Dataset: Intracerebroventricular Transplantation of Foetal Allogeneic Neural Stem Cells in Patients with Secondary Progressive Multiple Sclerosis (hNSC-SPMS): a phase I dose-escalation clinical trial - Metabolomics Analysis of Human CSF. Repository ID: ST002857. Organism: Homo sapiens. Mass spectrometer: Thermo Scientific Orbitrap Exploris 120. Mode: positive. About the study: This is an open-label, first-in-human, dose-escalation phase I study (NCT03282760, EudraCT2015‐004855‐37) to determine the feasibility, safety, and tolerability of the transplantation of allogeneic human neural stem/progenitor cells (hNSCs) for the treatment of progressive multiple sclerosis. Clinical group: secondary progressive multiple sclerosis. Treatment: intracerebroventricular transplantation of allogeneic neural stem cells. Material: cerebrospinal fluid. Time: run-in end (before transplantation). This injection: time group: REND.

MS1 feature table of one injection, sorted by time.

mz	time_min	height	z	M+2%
723.361	3.09	7.1e4	-	-
690.141	3.09	6.2e4	1	40
692.835	3.09	6.1e4	-	-
614.143	3.10	2.9e5	1	32
608.877	3.10	2.7e5	-	-
501.376	3.10	1.5e5	1	-
838.839	3.10	1.3e5	-	-
778.212	3.10	1.3e5	1	51
363.930	3.10	9.1e4	-	-
499.905	3.10	7.0e4	-	-
743.175	3.10	6.1e4	1	40
496.421	3.10	5.0e4	-	-
420.885	3.10	1.3e5	-	-
871.203	3.10	4.6e4	-	-
387.133	3.11	3.0e5	1	15
369.122	3.11	8.8e4	-	-
113.071	3.11	3.7e5	-	-
284.295	3.11	2.2e5	1	-
87.092	3.11	1.5e5	-	-
213.142	3.11	6.7e4	-	-
254.211	3.11	5.2e4	-	-
124.087	3.11	4.2e5	-	-
457.350	3.11	2.4e5	-	-
308.295	3.11	1.6e5	1	-
597.117	3.11	1.0e5	1	-
101.071	3.11	8.9e4	-	-
102.128	3.12	2.8e5	-	-
503.121	3.12	2.2e5	1	-
98.512	3.12	2.0e5	-	-
515.102	3.12	1.8e5	1	28
69.045	3.12	1.5e5	-	-
498.166	3.12	1.0e5	-	-
567.116	3.12	9.7e4	1	-
237.080	3.12	9.6e4	-	-
362.303	3.12	9.2e4	1	-
522.204	3.12	9.1e4	1	-
449.114	3.12	5.8e4	-	-
285.217	3.12	4.7e4	-	-
114.066	3.12	4.6e4	-	-
845.113	3.12	5.8e5	1	57
209.154	3.12	4.9e5	1	-
244.191	3.12	4.3e5	1	-
208.170	3.12	4.1e5	1	-
413.324	3.12	3.2e5	1	-
250.178	3.12	2.9e5	1	-
840.158	3.12	2.8e5	1	57
198.185	3.12	2.8e5	1	-
191.143	3.12	2.3e5	1	-
173.132	3.12	2.2e5	1	-
395.363	3.12	1.9e5	1	-
209.177	3.12	1.8e5	-	-
212.201	3.12	1.8e5	-	-
476.296	3.12	1.5e5	1	-
399.395	3.12	1.4e5	1	-
661.450	3.12	1.1e5	1	-
221.175	3.12	1.0e5	-	-
163.148	3.12	1.0e5	-	-
444.306	3.12	9.9e4	1	-
424.283	3.12	8.0e4	-	-
761.638	3.12	7.7e4	1	-
680.258	3.12	6.5e4	-	-
181.159	3.12	6.2e4	-	-
580.281	3.12	6.2e4	-	-
729.648	3.12	6.0e4	-	-
392.293	3.12	5.6e4	-	-
406.293	3.12	5.5e4	-	-
227.164	3.12	5.3e4	-	-
656.495	3.12	5.3e4	-	-
793.628	3.12	5.1e4	1	-
193.159	3.12	5.1e4	-	-
192.151	3.12	4.6e4	-	-
429.089	3.13	3.3e5	1	22
266.173	3.13	1.6e5	-	-
537.069	3.13	1.1e5	1	-
431.384	3.13	9.8e4	1	-
88.112	3.13	8.6e4	-	-
447.100	3.13	6.1e5	1	19
469.081	3.13	1.9e5	1	19
575.106	3.14	6.3e4	-	-
523.322	3.14	5.4e4	-	-
369.298	3.14	3.1e5	1	-
617.424	3.14	1.8e5	1	-
612.469	3.14	7.2e4	1	-
163.098	3.14	6.2e4	-	-
124.087	3.15	3.4e5	-	-
859.164	3.15	2.7e5	1	64
128.118	3.15	1.1e5	-	-
854.209	3.15	5.3e4	-	-
113.071	3.15	4.9e5	-	-
573.398	3.15	4.3e5	1	-
708.170	3.15	3.3e5	1	27
709.149	3.15	3.1e5	1	33
83.060	3.15	3.0e5	-	-
703.455	3.15	1.4e5	1	15
140.082	3.15	1.2e5	-	-
568.442	3.15	1.2e5	1	-
704.213	3.15	9.8e4	1	17
857.185	3.15	8.5e4	1	40
126.103	3.15	7.1e4	-	-
371.163	3.15	6.2e4	-	-
111.092	3.15	5.6e4	-	-
112.018	3.15	5.3e4	-	-
787.090	3.15	5.2e4	1	56
704.193	3.15	5.0e4	1	-
112.087	3.15	4.6e4	-	-
695.096	3.16	7.9e4	1	-
587.413	3.16	4.6e4	-	-
85.076	3.16	3.8e5	-	-
552.197	3.16	2.2e5	1	22
557.153	3.16	1.1e5	1	-
627.119	3.16	7.7e4	1	-
153.113	3.16	5.3e4	-	-
529.371	3.17	7.3e5	1	4
524.416	3.17	1.2e5	1	-
670.468	3.17	1.1e5	1	11
698.500	3.17	5.9e4	-	-
325.271	3.17	5.8e4	-	-
581.114	3.17	4.8e4	1	-
521.204	3.17	7.9e5	1	15
675.424	3.17	3.1e5	1	11
543.387	3.17	7.1e4	1	-
402.334	3.17	5.6e4	1	-
763.084	3.18	7.9e4	1	36
480.390	3.18	7.7e4	1	-
614.143	3.18	3.2e5	1	34
597.117	3.18	9.3e4	1	32
211.169	3.18	7.2e4	-	-
544.284	3.18	4.9e4	-	-
193.159	3.18	4.6e4	-	-
250.178	3.19	2.7e5	1	-
209.154	3.19	2.4e5	1	-
476.296	3.19	1.5e5	1	-
208.170	3.19	1.5e5	1	-
221.175	3.19	1.4e5	-	-
266.173	3.19	1.3e5	1	-
198.185	3.19	1.3e5	-	-
499.361	3.19	1.3e5	1	-
173.132	3.19	1.1e5	-	-
191.143	3.19	9.9e4	-	-
362.303	3.19	8.7e4	1	-
436.363	3.19	8.2e4	1	-
793.628	3.19	6.7e4	-	-
163.148	3.19	6.6e4	-	-
424.283	3.19	6.1e4	-	-
181.159	3.19	6.0e4	-	-
209.177	3.19	5.7e4	-	-
431.384	3.19	5.5e4	-	-
220.167	3.19	4.8e4	-	-
624.848	3.19	5.7e4	-	-
781.188	3.20	5.7e5	1	49
455.335	3.20	2.9e5	1	-
472.902	3.20	2.8e5	1	-
571.168	3.20	2.3e5	1	27
838.839	3.20	1.6e5	-	-
776.233	3.20	1.3e5	1	54
567.892	3.20	4.6e4	-	-
397.293	3.20	3.0e5	1	-
83.061	3.20	2.4e5	-	-
676.865	3.20	7.5e4	-	-
649.146	3.20	6.2e4	1	31
123.079	3.21	1.2e5	-	-
411.308	3.21	1.2e5	1	-
140.082	3.21	8.7e4	-	-
556.860	3.21	7.9e4	-	-
163.098	3.21	7.8e4	-	-
566.889	3.21	4.7e5	-	-
540.890	3.21	3.1e5	-	-
634.877	3.21	2.7e5	-	-
770.851	3.21	1.8e5	1	-
488.873	3.21	1.1e5	-	-
498.901	3.22	8.0e5	-	-
294.939	3.22	7.3e5	1	-
352.898	3.22	1.3e5	-	-
912.198	3.22	1.3e5	1	84
917.153	3.22	1.2e5	1	70
744.852	3.22	9.8e4	1	-
906.826	3.22	7.2e4	1	-
229.141	3.22	4.7e4	-	-
422.882	3.22	4.7e4	-	-
635.073	3.22	2.4e5	1	37
474.940	3.22	4.7e4	-	-
702.864	3.23	3.1e5	-	-
597.117	3.23	7.3e4	1	35
642.175	3.23	6.2e4	1	42
334.311	3.23	3.1e5	1	-
87.092	3.23	1.4e5	-	-
97.076	3.23	8.2e4	-	-
101.071	3.23	8.2e4	-	-
124.087	3.24	3.3e5	-	-
83.060	3.24	2.6e5	-	-
128.118	3.24	1.1e5	-	-
126.103	3.24	8.8e4	-	-
663.140	3.24	7.9e4	1	32
521.204	3.24	2.2e5	1	17
845.113	3.24	6.4e4	1	52
579.106	3.24	5.0e4	1	-
859.165	3.25	1.5e5	1	60
799.162	3.25	1.1e5	1	58
709.149	3.25	8.9e4	1	38
248.148	3.25	5.9e4	-	-
341.305	3.25	6.5e5	1	2
935.163	3.25	6.0e4	1	68
479.371	3.26	7.9e4	1	-
630.175	3.26	4.7e5	1	29
703.117	3.26	3.6e5	1	42
657.113	3.26	2.2e5	1	34
567.062	3.26	4.8e4	-	-
639.101	3.27	1.7e5	1	36
725.099	3.27	1.0e5	1	39
717.079	3.27	8.8e4	1	43
763.084	3.27	4.2e5	1	41
655.104	3.27	1.1e5	1	-
785.066	3.27	1.0e5	1	51
778.212	3.27	6.6e4	1	46
783.167	3.28	3.3e5	1	51
124.087	3.28	3.2e5	-	-
334.311	3.28	2.0e5	1	-
87.092	3.28	1.1e5	-	-
664.286	3.28	3.4e5	1	33
663.141	3.28	9.8e4	-	-
664.141	3.28	6.9e4	1	-
715.154	3.28	5.2e4	1	46
101.071	3.29	8.1e4	-	-
775.157	3.29	9.2e4	1	-
179.093	3.29	6.3e4	-	-
499.905	3.29	6.0e4	-	-
113.071	3.29	7.1e5	-	-
845.114	3.29	9.6e4	-	-
668.177	3.29	5.0e4	-	-
614.144	3.31	6.4e5	1	39
641.144	3.31	1.1e5	-	-
261.131	3.31	9.7e4	-	-
618.127	3.31	6.4e5	-	-
769.125	3.31	5.6e5	1	41
429.089	3.31	4.4e5	-	-
264.090	3.31	4.0e5	-	-
299.062	3.31	3.9e5	-	-
308.026	3.31	2.8e5	-	-
167.055	3.31	2.6e5	-	-
620.125	3.31	2.3e5	-	-
242.074	3.31	2.0e5	-	-
603.105	3.31	2.0e5	-	-
158.413	3.31	1.6e5	-	-
299.079	3.31	1.2e5	-	-
190.071	3.32	2.3e5	-	-
281.052	3.32	2.0e5	-	-
89.507	3.32	1.6e5	-	-
597.136	3.32	1.5e5	-	-
249.058	3.32	1.3e5	-	-
906.826	3.32	1.1e5	-	-
149.045	3.32	3.0e5	-	-
693.108	3.32	1.6e5	-	-
692.109	3.32	1.5e5	-	-
488.873	3.32	1.2e5	-	-
617.120	3.33	6.9e5	-	-
322.078	3.33	1.7e5	-	-
73.047	3.33	1.0e5	-	-
705.134	3.33	2.6e5	-	-
207.032	3.33	2.1e5	-	-
359.028	3.33	1.8e5	-	-
691.110	3.33	1.6e5	-	-
615.163	3.33	1.4e5	-	-
270.978	3.33	1.7e5	-	-
654.210	3.34	6.6e5	1	-
595.137	3.34	5.9e5	-	-
519.139	3.34	5.8e5	1	-
667.177	3.34	4.4e5	1	33
596.138	3.34	3.9e5	-	-
174.128	3.34	1.4e5	-	-
170.096	3.34	1.2e5	-	-
913.198	3.35	2.5e5	1	38
69.045	3.35	1.8e5	-	-
786.166	3.35	1.6e5	-	-
87.092	3.35	1.1e5	-	-
723.165	3.35	7.1e4	-	-
554.176	3.35	5.0e5	1	21
775.157	3.35	4.6e5	1	41
114.073	3.35	4.3e5	-	-
912.198	3.35	2.5e5	-	-
917.153	3.35	1.6e5	-	-
113.071	3.35	1.5e5	-	-
743.175	3.35	1.0e5	-	-
919.153	3.35	1.0e5	-	-
217.105	3.35	8.3e4	-	-
383.204	3.35	7.7e4	-	-
123.964	3.35	6.9e4	-	-
711.165	3.35	6.4e4	-	-
141.102	3.35	6.4e4	-	-
560.132	3.36	7.2e5	-	-
486.113	3.36	2.8e5	-	-
729.152	3.36	1.5e5	1	-
121.966	3.36	1.1e5	-	-
88.112	3.36	9.0e4	-	-
855.207	3.36	8.3e4	1	-
563.126	3.36	5.7e4	-	-
647.166	3.36	4.6e4	-	-
781.191	3.36	7.5e5	1	31
693.118	3.36	2.5e5	1	46
745.154	3.36	1.2e5	1	40
719.206	3.36	1.2e5	1	38
808.223	3.36	9.3e4	1	-
853.134	3.36	7.8e4	1	56
688.162	3.36	6.7e4	1	-
184.986	3.36	6.4e4	-	-
727.144	3.36	6.0e4	1	-
338.342	3.37	4.5e4	-	-
471.366	3.37	8.3e4	-	-
140.068	3.38	1.9e5	-	-
465.128	3.38	6.9e4	-	-
332.288	3.38	6.0e4	-	-
341.305	3.38	4.8e5	1	-
386.275	3.38	8.2e4	2	-
449.285	3.38	6.3e4	-	-
267.268	3.38	5.7e4	-	-
381.298	3.38	7.2e5	1	-
739.607	3.38	1.6e5	1	-
427.339	3.38	6.2e4	1	-
140.068	3.39	2.2e5	-	-
248.148	3.39	6.7e4	2	-
797.379	3.40	1.4e5	1	29
860.165	3.40	7.5e4	1	34
859.164	3.40	7.2e4	-	-
691.138	3.40	3.7e5	1	43
845.113	3.40	3.1e5	1	51
619.099	3.41	3.6e5	1	34
614.143	3.41	1.4e5	1	37
806.244	3.41	1.3e5	1	57
805.150	3.41	1.2e5	1	45
799.141	3.41	9.6e4	1	49
840.158	3.41	7.0e4	1	56
775.157	3.41	5.4e4	-	-
686.183	3.41	4.6e5	1	40
383.313	3.41	1.0e5	1	-
701.138	3.41	7.4e4	1	43
124.087	3.42	6.8e5	-	-
113.071	3.42	6.4e5	-	-
83.060	3.42	6.3e5	-	-
87.092	3.42	2.6e5	-	-
163.098	3.42	1.1e5	-	-
101.071	3.42	1.1e5	-	-
153.114	3.42	8.7e4	-	-
95.060	3.42	7.4e4	-	-
101.108	3.42	4.6e4	-	-
411.094	3.42	7.4e4	-	-
649.125	3.42	1.9e5	1	46
723.165	3.42	5.9e4	1	38
218.920	3.43	7.3e4	-	-
655.133	3.43	6.1e4	1	41
147.984	3.43	5.3e4	-	-
708.170	3.44	5.1e5	1	32
559.096	3.44	1.2e5	1	25
554.140	3.44	4.8e4	1	-
521.118	3.44	6.7e4	1	30
165.113	3.44	5.7e4	-	-
626.216	3.45	2.6e5	1	-
931.205	3.45	8.0e4	1	76
631.172	3.45	1.8e5	1	-
124.087	3.46	3.6e5	-	-
83.060	3.46	2.4e5	-	-
87.092	3.46	1.4e5	-	-
698.500	3.46	1.0e5	1	14
101.071	3.46	8.9e4	-	-
696.484	3.46	6.9e4	1	-
818.194	3.47	2.5e5	-	-
691.398	3.47	1.2e5	1	-
881.264	3.47	9.6e4	-	-
685.187	3.47	6.9e4	-	-
653.441	3.47	6.0e4	1	-
859.130	3.47	7.6e4	1	48
925.174	3.47	6.0e4	1	66
881.167	3.47	5.8e4	1	-
821.190	3.47	4.6e4	-	-
762.181	3.47	7.7e5	1	48
835.124	3.47	3.0e5	1	52
85.076	3.48	4.6e5	-	-
83.060	3.48	3.3e5	-	-
87.092	3.48	1.6e5	-	-
99.055	3.48	4.3e5	-	-
856.228	3.48	1.9e5	-	-
745.154	3.48	1.8e5	1	48
880.264	3.48	1.2e5	-	-
789.118	3.48	6.0e4	1	43
817.194	3.49	3.2e5	-	-
819.192	3.49	1.8e5	1	-
727.144	3.49	1.3e5	1	38
877.160	3.49	1.2e5	1	90
912.198	3.49	7.8e5	1	71
805.150	3.49	9.6e4	1	55
799.141	3.49	8.2e4	1	57
882.262	3.49	6.7e4	1	-
778.212	3.50	7.4e5	1	48
111.092	3.50	1.1e5	-	-
112.087	3.50	8.2e4	-	-
878.247	3.50	5.7e4	1	-
940.231	3.50	5.5e4	1	77
124.087	3.51	4.3e5	-	-
126.103	3.51	1.3e5	-	-
171.149	3.51	5.1e4	-	-
671.136	3.52	5.4e4	1	43
693.117	3.52	2.6e5	1	39
